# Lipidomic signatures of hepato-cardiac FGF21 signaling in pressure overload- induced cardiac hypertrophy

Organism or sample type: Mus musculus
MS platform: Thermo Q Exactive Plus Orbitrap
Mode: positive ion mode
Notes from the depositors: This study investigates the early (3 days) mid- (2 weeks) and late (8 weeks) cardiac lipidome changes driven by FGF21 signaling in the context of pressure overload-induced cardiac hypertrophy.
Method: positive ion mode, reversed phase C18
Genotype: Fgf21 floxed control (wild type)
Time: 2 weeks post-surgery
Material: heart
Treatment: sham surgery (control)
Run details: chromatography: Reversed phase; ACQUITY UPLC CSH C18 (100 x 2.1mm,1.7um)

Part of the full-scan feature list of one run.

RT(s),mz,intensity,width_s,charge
526,610.1835,1.8e6,9,1
526,438.3782,1.5e5,26,-
526,559.5077,1.0e5,9,-
526,478.2924,9.9e4,7,-
526,1156.3238,8.7e4,8,-
526,318.3148,8.1e4,12,-
527,799.5412,2.2e5,15,-
527,864.5742,1.4e5,15,-
527,152.1067,1.4e5,11,-
527,616.4628,1.3e5,22,-
527,840.5555,1.2e5,11,-
527,632.5238,9.5e4,14,-
527,180.1015,9.4e4,14,-
527,1206.3406,8.9e4,5,-
527,358.3671,8.1e4,14,-
528,1460.1024,1.7e6,9,1
528,758.6110,1.6e6,9,1
528,779.6021,2.7e5,10,-
528,722.5100,1.7e5,14,-
528,789.5450,1.7e5,10,-
528,180.1379,1.3e5,26,-
528,389.3963,1.2e5,23,-
528,893.6952,1.1e5,9,-
528,460.2813,8.2e4,7,-
529,822.6000,7.9e5,14,1
529,844.0787,5.1e5,9,2
529,563.0557,4.0e5,9,3
529,1490.1121,2.1e5,7,-
529,1483.0871,1.4e5,12,-
529,1488.1243,1.3e5,14,-
529,788.5415,1.3e5,16,-
529,805.6225,1.2e5,16,-
529,1162.3532,1.2e5,9,2
529,199.0747,1.2e5,14,-
529,170.1729,1.0e5,23,-
529,346.2216,8.0e4,15,-
530,1168.8317,2.3e5,8,2
530,743.5427,1.7e5,12,-
530,636.4712,1.7e5,9,-
530,1151.3617,1.5e5,10,1
530,283.1744,1.4e5,7,-
530,186.8491,7.9e4,16,-
532,730.5386,1.3e6,10,1
532,706.5748,8.6e5,17,1
532,771.5720,2.9e5,8,2
532,789.0415,2.5e5,8,-
532,761.2661,2.0e5,15,1
532,886.6305,1.5e5,8,-
532,863.5060,1.4e5,10,-
532,714.5027,1.2e5,6,3
532,1467.1516,1.1e5,6,-
532,877.6616,1.1e5,12,-
532,374.3408,8.0e4,12,-
532,798.5989,1.2e6,13,1
532,190.2702,6.2e5,10,-
532,821.5885,5.8e5,13,-
532,190.2677,2.8e5,11,-
532,759.8931,2.5e5,13,1
532,745.5580,1.9e5,10,-
532,399.2498,1.5e5,26,-
533,780.5873,7.4e5,13,1
533,798.5403,3.8e5,17,-
533,761.2778,1.8e5,6,-
533,210.1960,9.8e4,17,-
533,226.1796,8.9e4,8,-
533,251.1848,8.7e4,16,-
533,560.2975,8.3e4,8,-
534,783.6356,1.8e6,14,1
534,522.5968,1.4e5,10,-
534,199.0750,9.2e4,5,-
535,625.6235,2.5e5,7,1
535,804.6228,2.5e5,15,-
535,760.3470,1.8e5,6,-
535,636.9729,1.2e5,8,-
536,753.5644,1.8e6,12,1
536,820.5846,1.1e6,13,-
536,818.6377,1.0e6,20,1
536,828.6103,3.1e5,15,-
536,239.1484,2.2e5,33,-
536,722.5269,1.4e5,7,-
536,361.2727,1.2e5,15,-
536,198.1485,9.6e4,11,-
537,756.5557,2.6e5,19,-
537,836.5428,2.0e5,9,-
537,746.5704,1.9e5,10,-
537,708.5121,1.9e5,10,-
537,1492.0691,1.4e5,4,-
538,183.1012,1.0e5,17,-
540,768.5526,2.7e6,11,1
540,758.5707,1.7e6,30,1
540,820.6181,9.8e5,11,1
540,795.6077,9.7e5,20,-
540,814.5327,9.1e5,29,1
540,167.1540,7.8e5,11,-
540,708.5563,3.3e5,9,-
540,194.0799,2.5e5,14,-
541,651.4869,3.9e5,13,-
541,751.5637,3.6e5,9,-
541,653.5026,2.8e5,13,-
541,196.2481,2.5e5,10,-
541,196.3674,1.6e5,8,-
543,764.5222,1.7e5,10,-
543,200.6193,1.5e5,9,-
545,778.5761,8.8e5,13,1
545,202.7745,6.9e5,11,-
545,652.5139,5.1e5,8,-
545,811.3565,3.7e5,10,1
545,200.4952,3.4e5,10,-
545,793.2858,3.2e5,10,-
545,198.2609,2.5e5,11,-
545,226.1197,1.9e5,19,-
545,614.4408,1.7e5,16,-
546,879.6570,2.5e6,13,1
546,200.3746,1.0e6,10,-
546,200.3719,6.1e5,11,-
546,200.4977,5.9e5,11,-
546,200.5020,4.7e5,11,-
546,200.4994,4.5e5,11,-
546,202.7719,4.4e5,11,-
546,198.2634,4.1e5,10,-
546,809.8355,3.7e5,8,-
546,908.6913,3.2e5,6,-
546,907.6887,3.1e5,10,-
546,150.1275,2.5e5,58,-
546,200.6231,2.3e5,11,-
546,927.6783,2.3e5,10,-
546,791.8178,2.2e5,12,-
546,733.5937,2.0e5,16,-
546,168.1573,1.5e5,21,-
546,819.6048,6.5e5,15,-
546,879.6354,3.8e5,14,-
546,809.8467,3.5e5,10,-
546,200.6251,3.0e5,9,-
546,203.0246,1.4e5,10,-
548,582.5085,1.2e6,10,1
548,854.6243,3.2e5,9,-
548,893.6525,2.7e5,12,1
548,789.5637,2.1e5,13,-
548,200.6291,1.9e5,9,-
548,200.6272,1.3e5,7,-
548,770.6059,1.5e6,26,1
548,868.6520,1.3e6,25,1
548,893.6724,1.3e6,14,1
548,579.5340,4.8e5,8,-
548,732.5901,3.4e5,19,-
548,847.6376,2.6e5,9,-
548,868.6312,2.4e5,13,-
549,185.0763,5.1e5,15,1
549,828.6079,2.8e5,8,-
549,653.5145,2.8e5,6,-
550,743.5781,1.5e5,4,-
550,652.4892,1.4e5,4,-
550,199.6154,1.3e5,7,-
550,746.5964,1.2e5,6,-
551,809.6547,1.9e6,9,-
551,1485.0677,2.1e5,5,-
551,703.5750,1.9e5,9,-
551,775.5471,1.5e5,4,-
551,753.5516,1.4e5,13,-
552,702.5432,7.5e5,10,1
552,652.5016,4.0e5,17,-
552,846.6345,2.7e5,12,-
552,742.5383,1.7e5,8,-
552,205.8625,1.5e5,7,-
552,205.9841,8.4e4,6,-
553,738.5431,8.3e5,12,1
553,195.1224,2.3e5,16,-
553,652.5511,1.5e5,8,-
553,796.6132,1.2e5,4,-
554,692.5223,2.0e6,10,1
554,832.5811,1.5e6,19,-
554,776.5594,1.3e6,11,1
554,605.5497,1.2e6,14,1
554,748.7264,3.1e5,11,1
554,747.7189,2.0e5,7,-
554,841.5757,1.8e5,9,-
554,830.5676,1.8e5,13,1
554,766.5379,1.3e5,9,-
554,799.6059,9.0e4,10,-
554,1486.0727,8.8e4,5,-
555,809.6364,4.4e5,11,-
557,708.5565,3.5e5,10,1
557,794.5912,3.1e5,8,1
557,808.5635,1.4e5,9,-
557,772.5246,1.3e5,13,1
557,942.6693,1.0e5,9,2
557,302.3047,9.6e4,13,-
559,224.1276,1.2e6,18,-
559,728.6036,1.2e6,10,1
559,858.5963,9.2e5,12,1
559,167.1540,8.0e5,18,-
559,169.1696,6.7e5,29,-
559,832.5630,2.8e5,13,1
559,895.6715,2.6e5,10,-
559,710.5930,2.6e5,11,1
559,820.5824,2.2e5,7,-
559,854.6377,1.9e5,8,-
559,318.1905,9.5e4,14,-
561,564.5346,1.1e6,9,1
561,833.5850,7.7e5,16,-
